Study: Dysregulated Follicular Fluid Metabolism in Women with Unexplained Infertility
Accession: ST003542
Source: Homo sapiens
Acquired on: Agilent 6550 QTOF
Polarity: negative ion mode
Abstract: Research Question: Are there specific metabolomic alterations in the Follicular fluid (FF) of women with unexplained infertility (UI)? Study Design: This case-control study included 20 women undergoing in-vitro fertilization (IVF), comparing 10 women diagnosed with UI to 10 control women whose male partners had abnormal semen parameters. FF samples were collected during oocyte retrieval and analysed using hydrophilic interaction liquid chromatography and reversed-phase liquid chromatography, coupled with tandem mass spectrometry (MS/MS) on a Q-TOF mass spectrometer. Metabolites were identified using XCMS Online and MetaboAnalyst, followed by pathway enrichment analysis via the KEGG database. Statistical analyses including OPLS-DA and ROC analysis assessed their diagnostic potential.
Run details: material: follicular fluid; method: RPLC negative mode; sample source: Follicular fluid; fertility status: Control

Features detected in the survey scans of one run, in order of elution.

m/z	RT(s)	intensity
167.8306	161	4.0e2
349.0915	161	3.1e2
315.0001	162	8.8e2
129.0691	162	8.5e2
310.9970	162	6.5e2
203.0775	162	6.5e2
284.1527	163	1.7e3
174.9143	163	8.6e2
273.0218	163	7.9e2
202.7980	163	5.8e2
204.0614	163	5.1e2
392.9773	163	4.5e2
371.0055	163	2.7e2
269.1260	166	1.4e3
302.9838	166	6.1e2
248.9893	166	4.6e2
158.9137	166	4.5e2
374.9799	166	4.1e2
144.9871	166	3.5e2
255.2263	167	1.1e3
266.7964	167	7.0e2
186.8627	167	6.2e2
208.9008	167	6.0e2
261.8088	167	5.3e2
366.9612	167	5.0e2
194.9832	167	4.1e2
366.9984	167	3.2e2
154.9455	168	1.1e3
308.9965	168	8.7e2
185.8707	168	7.9e2
183.0979	168	5.7e2
121.0256	168	4.6e2
338.9991	168	4.3e2
260.7815	168	4.1e2
222.9985	168	3.7e2
326.0800	169	1.9e3
227.0325	169	1.8e3
156.9502	169	1.0e3
164.0685	169	9.3e2
216.9046	169	8.7e2
300.9861	169	7.0e2
263.8451	169	7.0e2
142.9419	169	4.9e2
214.0186	169	4.3e2
229.8679	169	4.2e2
257.0583	170	1.7e3
318.1383	170	1.1e3
140.9134	170	6.3e2
260.9907	170	5.7e2
262.9882	170	5.7e2
167.8320	170	5.6e2
251.1046	170	5.4e2
165.8359	170	5.3e2
214.9893	170	4.8e2
143.8645	170	4.6e2
232.9801	170	4.3e2
265.8434	171	6.7e2
259.0559	171	6.1e2
280.9319	171	4.9e2
158.8859	171	4.8e2
171.0121	171	4.3e2
396.9079	171	2.9e2
170.9406	173	7.8e2
268.9799	173	6.6e2
304.9789	173	5.7e2
178.8925	173	5.1e2
312.9851	173	4.0e2
342.1123	173	3.0e2
185.1124	174	1.4e3
234.8543	174	1.1e3
211.9971	174	7.1e2
218.9822	174	5.5e2
258.8101	174	5.2e2
264.7723	174	4.7e2
148.9460	174	4.0e2
142.9891	174	4.0e2
292.0649	174	3.3e2
114.0514	177	3.9e3
328.0793	177	8.1e2
283.0983	177	7.4e2
253.8194	177	5.3e2
152.9917	177	4.6e2
171.8270	177	4.2e2
260.7772	177	3.5e2
336.9762	177	2.9e2
266.7964	179	7.0e2
246.0907	179	5.8e2
360.9744	179	4.9e2
348.9972	180	7.8e2
236.8531	180	6.6e2
202.9910	180	5.1e2
376.9998	180	4.7e2
254.9800	181	5.9e2
302.9804	181	4.6e2
342.9923	181	4.4e2
240.9842	181	3.5e2
280.9790	182	7.3e2
210.8957	182	6.9e2
214.9927	182	4.0e2
406.8900	182	3.3e2
401.0009	182	3.3e2
292.9791	183	6.5e2
344.9669	183	6.3e2
198.9925	183	5.7e2
212.8348	183	5.4e2
338.9982	183	4.8e2
227.0758	183	3.9e2
392.9922	183	3.6e2
207.0976	183	3.3e2
193.0832	183	3.1e2
177.8383	185	9.6e2
180.9805	185	8.4e2
338.9492	185	6.0e2
143.8605	185	5.4e2
366.9955	185	3.4e2
196.9984	185	3.3e2
118.9242	185	2.7e2
157.0815	186	1.4e3
208.8388	186	8.3e2
260.7814	186	6.4e2
279.8506	186	6.1e2
208.8984	186	5.5e2
290.9941	186	5.3e2
317.8233	186	5.3e2
356.9854	186	4.7e2
397.0145	189	6.5e2
284.9842	189	4.6e2
168.9881	189	4.6e2
169.8292	189	4.3e2
246.9188	189	4.0e2
238.8878	189	3.5e2
117.9243	191	9.7e2
222.0257	191	9.4e2
166.9198	191	8.1e2
159.0970	191	7.3e2
208.9291	191	7.2e2
192.8821	191	4.9e2
262.9857	191	4.6e2
188.9890	191	3.6e2
242.9827	192	1.1e3
116.0463	192	8.4e2
218.9256	192	6.8e2
167.0144	192	6.0e2
236.9853	192	5.4e2
192.9272	192	4.8e2
112.9017	192	4.2e2
146.9806	192	3.8e2
128.9924	192	3.5e2
190.8886	192	3.2e2
281.0982	193	3.0e3
129.0493	193	1.1e3
209.8283	193	7.7e2
185.8689	193	7.3e2
232.9214	193	6.7e2
175.8344	193	6.2e2
339.0576	193	3.0e2
173.8374	194	7.6e2
210.8364	194	7.2e2
318.9827	194	5.8e2
231.1078	194	5.0e2
202.8221	194	4.9e2
132.9162	194	4.7e2
152.8785	195	1.2e3
154.9443	195	8.8e2
150.8567	195	8.7e2
168.9446	195	8.2e2
312.8749	195	6.4e2
314.8739	195	3.9e2
315.8227	195	3.9e2
284.9889	195	3.4e2
527.2336	197	7.6e2
260.7775	197	5.2e2
172.9869	197	4.8e2
356.9904	197	4.0e2
204.8200	198	6.5e2
266.9787	198	5.3e2
229.8686	198	4.0e2
238.9945	198	3.7e2
272.8999	198	3.4e2
214.9188	198	3.4e2
237.0837	201	1.3e3
283.0960	201	1.1e3
166.9171	201	7.7e2
154.9878	201	5.5e2
158.0560	201	4.9e2
356.9851	201	4.6e2
414.9811	201	3.2e2
227.0325	203	8.1e2
230.8350	203	5.7e2
142.9454	203	5.6e2
212.8362	203	5.4e2
352.9777	203	3.9e2
202.9869	203	3.5e2
202.8244	203	3.3e2
416.9722	203	3.3e2
187.0533	204	2.6e3
242.9813	204	7.4e2
187.8677	204	6.3e2
230.9802	204	6.1e2
129.8872	204	5.0e2
